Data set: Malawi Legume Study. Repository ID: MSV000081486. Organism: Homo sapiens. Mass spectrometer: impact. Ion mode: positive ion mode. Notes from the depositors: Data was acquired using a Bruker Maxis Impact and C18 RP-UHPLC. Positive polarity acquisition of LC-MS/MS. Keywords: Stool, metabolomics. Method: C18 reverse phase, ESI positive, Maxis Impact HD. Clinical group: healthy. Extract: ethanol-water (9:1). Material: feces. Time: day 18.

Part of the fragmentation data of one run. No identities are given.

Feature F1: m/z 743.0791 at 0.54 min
M/Z         norm. int.
=======================
122.0583    214
576.1154    40
623.3919    45
644.0100    999
645.0164    137
663.4040    45

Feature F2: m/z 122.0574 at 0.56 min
M/Z         norm. int.
=======================
118.0674    59
119.9939    39
122.0577    999

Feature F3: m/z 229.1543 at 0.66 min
M/Z         norm. int.
=======================
82.0516     81
102.0878    67
111.0802    81
139.0448    73
140.9984    105
145.1005    70
147.1114    87
153.0785    81
155.0554    67
163.9402    81
178.1080    70
182.0376    84
201.0738    125
229.1519    999

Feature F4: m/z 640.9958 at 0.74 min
M/Z         norm. int.
=======================
193.0169    526
325.0907    456
331.9506    596
370.0022    491
370.3751    456
397.4225    631
398.9240    719
462.1107    526
473.0106    579
519.9625    526
541.3622    596
545.0454    561
602.0332    754
641.0037    999

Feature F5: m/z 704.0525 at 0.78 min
M/Z         norm. int.
=======================
83.0618     62
140.0676    72
399.1035    74
441.0541    89
463.4773    103
518.0117    79
520.8125    67
543.9348    65
549.9501    82
557.7106    77
569.1800    70
643.8651    79
644.0109    999
645.0194    108

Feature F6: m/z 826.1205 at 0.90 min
M/Z         norm. int.
=======================
188.0723    180
205.0973    329
250.9541    74
388.1633    74
400.3897    81
455.9914    93
539.9994    95
558.0139    83
577.5331    83
621.9185    93
622.0312    999
623.0302    293
644.0170    78
684.9965    93

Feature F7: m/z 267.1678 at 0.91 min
M/Z         norm. int.
=======================
99.9797     74
137.0604    295
166.0596    69
171.9747    102
177.9885    76
188.0904    66
193.8425    81
211.0281    196
222.9792    74
235.0678    61
250.0899    102
250.1418    221
261.9911    69
267.1705    999

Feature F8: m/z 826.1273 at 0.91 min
M/Z         norm. int.
=======================
188.0692    164
203.0520    123
205.0988    180
330.9064    48
331.9482    41
336.9554    47
415.9724    57
444.0903    48
558.0170    64
622.0266    999
623.0229    100
623.0447    120
644.0112    53
790.2852    54

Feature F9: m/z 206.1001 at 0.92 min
M/Z         norm. int.
=======================
118.0667    156
132.0799    55
142.0614    55
144.0817    144
146.0596    407
159.0945    64
170.0591    55
188.0703    999
189.0741    140

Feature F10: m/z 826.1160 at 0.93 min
M/Z         norm. int.
=======================
188.0698    214
189.0741    74
203.0521    106
205.0947    260
246.9180    49
351.9597    96
393.9707    70
415.9599    56
455.9803    54
477.9880    54
622.0250    999
623.0261    350
644.0165    90
657.4672    56

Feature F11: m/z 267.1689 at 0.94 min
M/Z         norm. int.
=======================
86.1014     63
105.0325    63
109.1005    80
120.0771    124
137.0612    212
193.0179    66
194.1742    110
198.9862    72
204.0201    75
215.0247    99
250.1514    226
251.1459    88
261.1366    83
267.1674    999

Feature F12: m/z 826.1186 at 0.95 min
M/Z         norm. int.
=======================
188.0684    247
205.0925    173
245.9399    41
315.8745    42
540.0043    96
622.0281    999
623.0322    73

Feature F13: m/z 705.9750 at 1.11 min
M/Z         norm. int.
=======================
236.9996    85
275.9118    75
362.9745    97
382.6903    97
423.3855    81
437.1605    75
477.4221    85
502.1141    88
522.8229    91
563.6235    100
602.0281    175
644.0182    999
645.0080    282
705.9851    182

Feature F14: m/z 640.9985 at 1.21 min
M/Z         norm. int.
=======================
247.9480    284
287.9479    421
388.0141    273
391.4653    337
412.1407    263
466.8916    326
467.0260    284
488.9182    347
492.1956    315
523.0038    284
602.0211    526
618.6748    273
622.0230    284
641.0002    999

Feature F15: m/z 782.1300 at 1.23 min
M/Z         norm. int.
=======================
140.0603    84
144.0793    429
145.0819    188
157.0562    65
161.1073    999
161.9834    65
420.5081    71
427.0391    63
475.9442    58
483.7448    58
622.0392    233
623.0372    91
652.5444    65
683.3329    88

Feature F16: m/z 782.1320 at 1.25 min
M/Z         norm. int.
=======================
144.0809    999
145.0832    280
161.1067    888
162.1080    114
189.0066    84
382.0139    123
422.1187    96
430.9045    105
583.1726    102
617.0818    96
622.0330    394
623.0223    162
645.0162    144
720.5334    102

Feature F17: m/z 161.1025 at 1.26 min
M/Z         norm. int.
=======================
97.9689     73
109.9690    87
116.0506    52
117.0630    76
118.0769    68
143.0733    180
143.9931    54
144.0799    999

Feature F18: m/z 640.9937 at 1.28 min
M/Z         norm. int.
=======================
247.9327    193
274.9951    180
301.0740    180
378.4437    187
378.9672    247
471.5333    247
482.2914    235
483.1557    223
492.9515    259
504.0550    193
517.9885    253
602.0228    403
638.7264    180
640.9995    999

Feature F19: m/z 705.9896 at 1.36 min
M/Z         norm. int.
=======================
108.0414    92
386.4239    89
403.9783    67
435.9925    79
499.9527    86
589.5002    67
596.9387    73
616.4649    122
622.0472    110
643.7742    73
644.0085    999
645.0031    293
646.0734    104
705.9879    400

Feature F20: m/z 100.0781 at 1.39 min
M/Z         norm. int.
=======================
82.0642     66
88.0038     64
97.0344     68
100.0755    999

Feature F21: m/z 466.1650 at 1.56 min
M/Z         norm. int.
=======================
169.0993    74
284.0310    84
291.0211    84
300.0352    74
325.0009    95
329.9884    71
342.9183    74
356.9221    103
368.0656    74
392.9996    84
400.1347    92
422.8799    74
433.1854    103
466.1608    999

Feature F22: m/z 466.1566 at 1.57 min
M/Z         norm. int.
=======================
127.0899    71
145.9798    80
169.0929    166
170.0988    74
203.0262    71
223.0585    71
232.1018    83
279.9916    77
283.0336    77
363.6848    74
365.1400    83
380.4371    77
382.1996    123
466.1609    999

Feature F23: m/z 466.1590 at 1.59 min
M/Z         norm. int.
=======================
223.9974    88
271.0141    78
281.1449    73
283.0266    62
287.0231    78
300.0362    57
314.2039    60
337.1063    73
337.9822    73
341.0359    73
423.9457    65
427.0260    67
459.0270    62
466.1634    999

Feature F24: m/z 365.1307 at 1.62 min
M/Z         norm. int.
=======================
207.8806    64
242.9810    93
243.2005    87
245.1242    67
252.9881    67
258.9127    70
267.1418    61
301.9821    82
311.0881    64
319.1644    61
321.0784    73
335.6904    102
362.9403    64
365.1327    999

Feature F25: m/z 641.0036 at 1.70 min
M/Z         norm. int.
=======================
218.0299    285
227.9945    285
334.1216    250
390.8709    294
458.9168    303
473.4816    384
499.0541    250
499.8526    268
522.3551    321
553.7318    259
602.0271    285
602.9427    285
639.3225    339
641.0057    999

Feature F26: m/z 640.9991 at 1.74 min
M/Z         norm. int.
=======================
246.1325    257
408.9075    267
442.3734    287
458.0018    396
495.5097    287
507.5355    287
546.8090    297
581.2119    267
583.0150    297
602.0231    663
603.0253    564
619.1802    336
622.0272    317
640.9955    999

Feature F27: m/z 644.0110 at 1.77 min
M/Z         norm. int.
=======================
283.0827    25
292.9512    26
370.8491    21
377.2500    20
426.9607    24
462.0526    26
583.4951    19
599.0183    24
602.0233    30
618.0011    22
640.9106    25
641.0011    127
641.5062    31
644.0114    999

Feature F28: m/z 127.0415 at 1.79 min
M/Z         norm. int.
=======================
84.9600     916
102.9699    63
120.9772    110
123.0388    60
127.0379    999

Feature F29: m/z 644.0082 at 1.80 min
M/Z         norm. int.
=======================
212.9138    39
237.9817    34
290.9332    48
316.9247    36
362.9079    29
520.0070    30
536.9928    41
564.5433    30
583.0150    30
601.9532    33
636.6544    30
640.7141    31
641.0115    156
644.0095    999

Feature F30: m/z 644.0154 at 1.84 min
M/Z         norm. int.
=======================
115.0405    22
351.0315    24
435.9948    42
455.9782    26
469.4767    23
483.0099    25
486.9584    26
577.8908    28
603.9753    24
621.6097    24
622.0566    25
640.9952    119
642.0133    26
644.0101    999

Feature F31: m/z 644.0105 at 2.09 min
M/Z         norm. int.
=======================
185.7805    41
213.0598    40
229.0428    41
309.0979    42
339.1857    42
386.3216    40
443.4716    44
519.0466    42
519.5355    39
523.4792    39
563.5905    40
602.0357    114
641.0036    129
644.0117    999

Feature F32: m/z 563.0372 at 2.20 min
M/Z         norm. int.
=======================
193.0693    73
246.8627    73
271.0241    59
277.1507    82
293.0110    999
294.0219    184
295.0118    139
295.1148    63
311.0246    69
337.1128    63
405.0543    77
487.5633    73
514.8008    90
521.1795    86

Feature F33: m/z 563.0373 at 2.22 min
M/Z         norm. int.
=======================
130.1083    41
271.0346    66
293.0107    999
294.0155    217
295.0070    135
311.0239    120
312.0135    45
363.0145    63

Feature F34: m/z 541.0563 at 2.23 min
M/Z         norm. int.
=======================
92.0500     60
108.0468    65
156.0104    541
157.0142    62
158.0060    96
233.1565    44
271.0298    999
272.0307    111
273.0323    124
363.0023    44
399.8122    45
475.4781    47

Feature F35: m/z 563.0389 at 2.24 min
M/Z         norm. int.
=======================
131.0807    56
156.0750    61
271.0306    108
273.0338    60
293.0119    999
294.0145    191
295.0067    67
296.0183    50
311.0241    49
363.0129    80
391.0098    49
412.2253    50
415.1687    67
427.5106    52

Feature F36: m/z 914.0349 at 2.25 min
M/Z         norm. int.
=======================
293.0149    999
295.0110    127
311.0172    181
392.1044    168
405.8364    120
484.4212    130
494.5372    120
521.2501    171
523.3248    110
542.3142    110
588.1880    120
602.0154    130
619.1138    123
706.0884    127

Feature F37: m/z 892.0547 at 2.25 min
M/Z         norm. int.
=======================
156.0165    185
158.0046    57
250.9424    64
271.0293    481
273.0322    48
358.8910    69
452.9454    46
455.9847    77
510.2864    46
622.0300    999
623.0411    177
624.0205    49
635.1409    49
643.6123    50

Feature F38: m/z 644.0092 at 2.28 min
M/Z         norm. int.
=======================
137.0620    63
166.0600    51
226.1426    49
289.0078    75
309.9467    84
354.0605    58
382.1833    55
457.9879    58
536.9560    49
600.1865    51
602.0225    188
640.2344    56
641.0031    138
644.0091    999

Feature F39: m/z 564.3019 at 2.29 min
M/Z         norm. int.
=======================
136.0613    138
187.0380    108
187.1090    999
187.1418    199
188.1077    290
215.1332    120
350.1748    331
378.1993    179
379.2053    176
391.9398    103
477.9958    103
486.6797    114
558.2708    170
564.2997    354

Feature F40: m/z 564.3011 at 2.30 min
M/Z         norm. int.
=======================
136.0717    125
182.9789    141
187.1072    999
187.1403    185
188.1149    106
215.1327    110
280.1352    116
350.1621    222
378.2072    335
457.9940    110
466.5710    119
476.2202    103
487.5680    103
564.3038    122

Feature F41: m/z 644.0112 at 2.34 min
M/Z         norm. int.
=======================
212.0375    42
420.0013    34
425.7438    36
455.9902    38
473.0407    53
495.2968    37
496.1111    41
523.1066    41
542.0096    37
575.2606    38
602.0158    65
638.2565    42
641.0045    112
644.0120    999

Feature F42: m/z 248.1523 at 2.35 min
M/Z         norm. int.
=======================
101.0712    78
129.1372    56
155.1160    311
156.1189    66
163.0441    88
202.1050    50
213.0791    56
215.0170    58
225.0891    551
226.0613    76
229.2057    380
230.2080    56
240.1396    71
248.1510    999

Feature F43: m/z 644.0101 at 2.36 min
M/Z         norm. int.
=======================
175.0441    70
334.1511    63
340.0324    91
343.2108    63
349.1341    65
400.9920    84
413.2552    70
419.1791    101
511.1020    77
578.2941    65
641.0006    238
641.5190    84
642.1633    65
644.0067    999

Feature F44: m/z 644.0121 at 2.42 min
M/Z         norm. int.
=======================
253.0656    36
354.0205    45
381.0884    36
406.9376    34
427.2437    45
457.4519    41
466.9641    43
517.1794    37
547.0459    44
598.4485    40
603.0278    45
641.0079    166
641.5297    41
644.0134    999

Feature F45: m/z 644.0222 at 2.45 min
M/Z         norm. int.
=======================
214.1292    49
327.2153    56
338.1560    56
338.8993    43
362.1019    57
439.1797    57
475.0629    52
493.2833    50
516.0739    56
516.1935    47
537.1353    49
547.1714    62
641.0011    148
644.0131    999

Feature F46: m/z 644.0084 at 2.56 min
M/Z         norm. int.
=======================
102.0506    88
227.9627    94
312.1587    83
337.0060    96
337.1516    80
338.9381    80
412.9584    94
439.9719    80
543.0249    80
569.2549    86
602.0226    166
622.0128    86
625.3133    99
644.0056    999

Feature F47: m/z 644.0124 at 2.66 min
M/Z         norm. int.
=======================
213.0897    57
227.9294    65
329.1467    59
392.1431    70
521.4708    61
531.9288    74
547.1462    74
556.5579    61
595.5198    80
640.4318    61
640.9865    59
641.0183    74
641.5047    104
644.0092    999

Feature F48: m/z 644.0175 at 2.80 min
M/Z         norm. int.
=======================
187.1082    56
225.1240    52
325.1867    38
360.2252    47
367.8451    44
462.1327    46
499.9486    81
516.9421    39
533.2599    39
590.3259    42
602.0165    46
641.0007    187
642.3917    164
644.0143    999

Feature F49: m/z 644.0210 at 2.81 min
M/Z         norm. int.
=======================
173.1386    465
263.1342    314
337.1041    720
343.2747    314
373.9342    372
428.2469    372
439.2654    418
456.2817    441
479.1495    430
601.0005    546
602.0174    999
641.0222    337
641.5031    534
642.3323    418

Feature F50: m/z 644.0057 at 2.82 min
M/Z         norm. int.
=======================
264.1326    54
269.1382    56
276.9410    45
277.9436    54
278.1265    61
298.0516    47
343.2166    58
361.1310    46
518.0630    54
551.7930    53
602.0353    95
622.0564    53
641.0067    147
644.0153    999

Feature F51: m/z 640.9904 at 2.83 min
M/Z         norm. int.
=======================
86.0965     704
248.8706    659
340.8065    749
350.1240    659
355.9503    726
431.7096    999
447.2874    885
455.9935    818
476.9783    840
514.8162    908
515.1359    772
536.2131    795
602.0290    772
622.3087    681

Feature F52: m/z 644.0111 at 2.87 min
M/Z         norm. int.
=======================
254.8768    52
280.8948    42
356.9115    48
373.1383    49
448.1194    46
472.2026    45
565.5034    43
602.0230    83
623.0669    55
627.1149    49
641.0107    130
641.5052    51
642.2925    55
644.0126    999

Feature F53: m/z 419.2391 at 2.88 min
M/Z         norm. int.
=======================
175.0851    83
179.0921    88
193.0983    96
194.1069    131
270.2067    98
293.1483    285
294.0753    131
294.1160    86
294.1586    999
295.1589    364
329.2245    86
354.2473    105
365.2162    111
419.2429    984

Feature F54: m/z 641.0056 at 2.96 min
M/Z         norm. int.
=======================
202.0834    518
214.9982    537
439.4541    666
470.8864    500
495.1611    629
508.1848    500
554.5070    500
571.7217    796
600.5529    592
601.6628    500
602.0172    999
615.0357    555
638.2723    537
641.0101    666

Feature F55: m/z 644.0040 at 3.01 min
M/Z         norm. int.
=======================
277.0978    64
298.1775    70
429.2083    99
444.2103    60
477.8097    68
478.0020    66
507.1933    62
527.0663    68
546.5901    103
603.1966    66
622.0487    66
641.0159    148
641.4846    66
644.0089    999

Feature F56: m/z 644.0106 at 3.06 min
M/Z         norm. int.
=======================
184.1102    62
211.8107    70
276.9962    67
289.0772    65
293.0646    60
421.0234    57
454.0879    65
460.9936    52
570.3367    67
593.1293    53
602.0228    112
641.0051    213
642.5092    57
644.0126    999

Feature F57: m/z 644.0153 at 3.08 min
M/Z         norm. int.
=======================
149.0623    64
199.0705    64
284.1012    68
339.2231    66
378.2922    60
412.9736    64
495.8268    72
503.8568    62
561.2390    62
579.3417    90
590.4512    74
619.3372    64
641.0018    62
644.0132    999

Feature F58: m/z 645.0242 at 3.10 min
M/Z         norm. int.
=======================
136.0628    596
195.1108    841
197.9860    596
230.1638    526
309.1464    544
352.0497    561
360.1414    578
406.1190    999
503.3915    561
520.0972    718
550.7377    684
551.5624    718
575.6642    526
622.0392    613

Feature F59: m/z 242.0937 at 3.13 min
M/Z         norm. int.
=======================
112.9967    100
137.0594    129
150.0596    81
178.9962    97
197.0098    142
199.0023    100
211.0347    84
215.0155    204
221.0874    107
223.0820    91
228.0277    94
228.0832    149
234.9933    110
242.0964    999

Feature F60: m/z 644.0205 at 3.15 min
M/Z         norm. int.
=======================
169.1404    431
270.9730    333
493.9070    323
541.2100    411
556.5572    284
561.3590    323
584.1130    294
586.0455    284
602.0268    656
640.1011    313
640.2883    313
640.3532    480
641.0037    999
641.5044    372

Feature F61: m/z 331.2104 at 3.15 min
M/Z         norm. int.
=======================
116.9825    110
145.0856    90
149.0544    143
182.0809    86
193.0018    103
199.1124    86
211.0135    90
224.9569    90
257.2454    86
279.7737    120
287.0463    90
306.9575    96
329.1903    126
331.2074    999

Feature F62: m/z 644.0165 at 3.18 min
M/Z         norm. int.
=======================
115.0849    82
125.9945    74
147.0472    119
230.0823    104
300.0485    87
317.1825    72
399.0638    82
441.8185    74
461.5470    67
474.8348    74
528.0655    82
562.0190    79
574.5337    69
644.0109    999

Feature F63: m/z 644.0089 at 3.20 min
M/Z         norm. int.
=======================
213.1378    87
247.9174    102
364.9258    99
369.0968    99
372.0534    117
557.2976    84
572.2549    93
573.2074    108
575.7661    93
602.0363    96
622.0194    90
633.6277    144
641.0026    169
644.0101    999

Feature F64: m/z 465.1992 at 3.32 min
M/Z         norm. int.
=======================
143.0139    88
173.1203    96
211.1186    111
225.1356    146
238.1308    131
285.1624    102
319.0779    96
344.1695    365
349.0020    88
389.0811    140
427.7678    120
450.1778    96
463.2292    111
465.1954    999

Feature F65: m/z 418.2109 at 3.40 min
M/Z         norm. int.
=======================
174.0540    239
187.0096    94
219.0907    108
234.1137    104
235.1250    161
245.9344    101
254.7959    101
258.9350    94
276.1358    94
294.1330    999
295.1308    269
295.8692    94
349.0864    114
391.0417    101

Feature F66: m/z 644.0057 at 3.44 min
M/Z         norm. int.
=======================
228.9142    92
266.0454    92
312.9482    86
382.4520    104
557.4305    92
564.7814    115
594.4182    115
602.0240    204
603.0218    121
622.0355    121
641.0065    115
641.2061    92
641.5023    138
644.0102    999

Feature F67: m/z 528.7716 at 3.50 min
M/Z         norm. int.
=======================
104.0230    97
120.0731    84
149.0111    68
168.1602    86
197.1471    73
208.9657    88
340.6992    77
378.1609    70
414.0508    81
417.2648    70
446.2170    77
460.1740    84
479.8442    73
528.7723    999

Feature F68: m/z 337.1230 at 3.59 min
M/Z         norm. int.
=======================
110.0603    226
124.0763    205
125.0824    308
126.0612    107
126.0943    125
264.9005    107
314.1665    156
315.1295    174
321.1793    119
323.0818    119
324.1010    168
324.1385    999
329.6755    153
331.2113    153

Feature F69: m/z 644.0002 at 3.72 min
M/Z         norm. int.
=======================
164.1173    88
278.8948    129
307.9707    88
428.2328    85
434.7067    104
440.0679    85
471.0518    88
510.2240    101
526.3123    91
529.1264    161
537.1220    158
622.0366    126
641.0004    217
644.0084    999

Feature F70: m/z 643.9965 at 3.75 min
M/Z         norm. int.
=======================
86.0986     821
97.0278     777
134.9209    732
186.9723    999
194.0308    866
229.1606    732
244.1022    777
287.9215    688
299.9263    821
340.2202    710
343.3803    999
493.7806    732
567.3099    710
621.2463    954

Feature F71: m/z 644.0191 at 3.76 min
M/Z         norm. int.
=======================
159.0895    528
259.0815    456
360.1814    456
416.1855    442
427.0138    428
523.1113    442
531.0086    456
540.5080    442
546.5711    442
551.1937    485
602.0309    828
639.2708    542
640.9981    999
642.3748    485

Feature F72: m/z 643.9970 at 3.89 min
M/Z         norm. int.
=======================
138.0971    553
227.0509    714
298.0338    696
337.1021    821
380.0580    553
425.9347    571
449.1616    571
513.7758    589
519.0493    571
566.1526    714
602.0313    945
622.0148    999
641.0131    892
641.6805    892

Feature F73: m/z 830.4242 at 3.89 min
M/Z         norm. int.
=======================
125.0801    116
183.1106    163
211.1075    185
246.1212    157
274.1154    153
284.1357    147
337.1067    122
412.2013    210
443.2498    122
464.4341    132
483.6616    116
509.1954    160
557.3064    348
830.4153    999

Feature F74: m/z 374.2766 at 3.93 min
M/Z         norm. int.
=======================
145.1007    47
159.1172    41
199.1483    40
213.1636    65
247.1685    47
337.2504    45
355.2625    999
356.2667    294
374.2762    106

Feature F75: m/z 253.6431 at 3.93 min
M/Z         norm. int.
=======================
132.0430    139
170.0731    156
183.0866    139
190.0913    180
196.1283    135
215.1193    194
218.2304    153
224.1281    999
224.1680    180
233.1290    298
236.1390    187
242.1335    971
245.1431    180
251.1393    284

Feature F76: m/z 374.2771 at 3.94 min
M/Z         norm. int.
=======================
145.1008    49
147.1164    49
157.1019    40
159.1166    67
171.1161    50
199.1467    43
213.1636    69
241.1964    43
261.1855    49
337.2535    49
355.2634    999
356.2649    241
357.2761    43
374.2779    54

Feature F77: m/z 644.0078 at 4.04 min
M/Z         norm. int.
=======================
135.0806    101
142.0894    114
205.0504    101
334.0581    101
370.1640    134
373.0667    161
374.1655    107
403.4896    121
420.3320    104
475.7119    107
517.9653    104
608.2155    101
618.4993    114
644.0131    999

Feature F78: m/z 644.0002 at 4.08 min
M/Z         norm. int.
=======================
266.9362    316
351.1368    394
364.7739    263
377.2585    298
422.1053    280
466.6956    307
484.4521    289
495.1526    272
514.1078    280
528.9496    289
555.9781    403
624.8130    280
625.0752    289
640.9994    999

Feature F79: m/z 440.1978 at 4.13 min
M/Z         norm. int.
=======================
119.9824    113
145.0277    229
176.0318    119
177.0533    999
178.0618    125
192.0574    106
254.1036    122
285.9106    138
295.1538    110
308.0779    157
339.2829    132
358.4028    119
383.4608    116
410.9188    113

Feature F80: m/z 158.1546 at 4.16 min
M/Z         norm. int.
=======================
74.9318     32
83.0854     33
97.0081     32
102.0898    168
106.9930    30
114.9681    29
125.0031    62
128.9465    36
142.9749    45
143.0389    38
147.0405    23
155.9994    43
158.1523    999

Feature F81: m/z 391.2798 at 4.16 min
M/Z         norm. int.
=======================
107.0848    145
125.0835    157
161.1309    272
194.0836    127
207.1375    142
211.1457    136
337.2509    248
338.2543    213
351.0121    189
355.2638    999
356.2721    160
357.1015    145
373.2757    715
374.2747    151

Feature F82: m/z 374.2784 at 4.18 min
M/Z         norm. int.
=======================
119.0851    307
161.1327    237
173.1346    140
175.1477    195
183.1192    182
185.1322    244
199.1465    161
211.1518    143
212.1528    224
225.1645    172
337.2488    203
355.2656    999
356.2649    307
374.2809    801

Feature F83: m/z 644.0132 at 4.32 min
M/Z         norm. int.
=======================
182.1204    102
331.9588    96
395.8957    112
446.3457    96
447.1108    105
533.3578    99
570.0948    112
621.9611    96
637.9890    93
640.9846    96
641.0255    99
641.3557    172
641.4952    115
644.0106    999

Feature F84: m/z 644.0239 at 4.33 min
M/Z         norm. int.
=======================
120.0786    754
169.0528    603
236.0853    999
246.9803    641
267.1545    641
301.1632    999
326.1491    773
344.8203    716
376.0440    622
392.6584    622
412.9883    660
498.9349    641
577.3110    735
641.0142    735

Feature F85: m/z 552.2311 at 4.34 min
M/Z         norm. int.
=======================
269.1022    81
361.0645    57
395.2277    116
413.2331    474
429.2340    71
431.2493    89
432.2447    63
493.2000    146
494.2032    60
511.2068    175
512.2062    121
529.2120    999
530.2224    291
536.3237    61

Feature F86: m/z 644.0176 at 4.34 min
M/Z         norm. int.
=======================
169.0305    84
242.1463    87
253.3196    120
273.1150    123
328.9680    90
427.1259    90
590.6168    87
622.0347    120
622.2990    93
623.3402    114
633.7881    96
641.5343    99
642.1591    99
644.0082    999

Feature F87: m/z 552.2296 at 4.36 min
M/Z         norm. int.
=======================
395.2269    173
396.2339    138
413.2352    504
414.2390    117
431.2451    289
449.2556    113
493.1972    244
511.2030    448
512.1997    107
529.2114    999
530.2201    345
531.2202    97
547.2228    52
552.2275    68

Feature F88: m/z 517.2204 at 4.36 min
M/Z         norm. int.
=======================
95.0827     81
107.0871    69
142.9374    999
144.9386    78
162.1138    166
195.1122    71
222.0329    73
275.1150    69
438.0264    69
469.2583    100
475.6704    69
479.1147    76
514.3862    93
517.2224    323

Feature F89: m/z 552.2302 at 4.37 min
M/Z         norm. int.
=======================
395.2268    126
396.2332    109
413.2410    446
414.2404    191
431.2497    263
432.2510    77
493.1889    229
494.1996    103
495.1982    73
511.2028    330
512.2007    71
529.2145    999
530.2178    289
531.2109    89

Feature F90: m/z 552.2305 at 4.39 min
M/Z         norm. int.
=======================
147.1173    63
201.1639    79
395.2273    300
413.2363    490
414.2384    185
431.2438    126
493.1922    253
494.1967    67
511.2070    471
512.2001    92
529.2164    999
530.1369    82
530.2166    305
531.2324    93

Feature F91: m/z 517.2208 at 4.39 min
M/Z         norm. int.
=======================
84.0788     80
111.0662    72
142.9387    999
162.1146    75
193.0922    88
235.1594    93
257.1931    72
324.0670    88
362.7738    93
376.6801    93
446.1144    83
514.3951    191
515.4049    95
517.2144    431
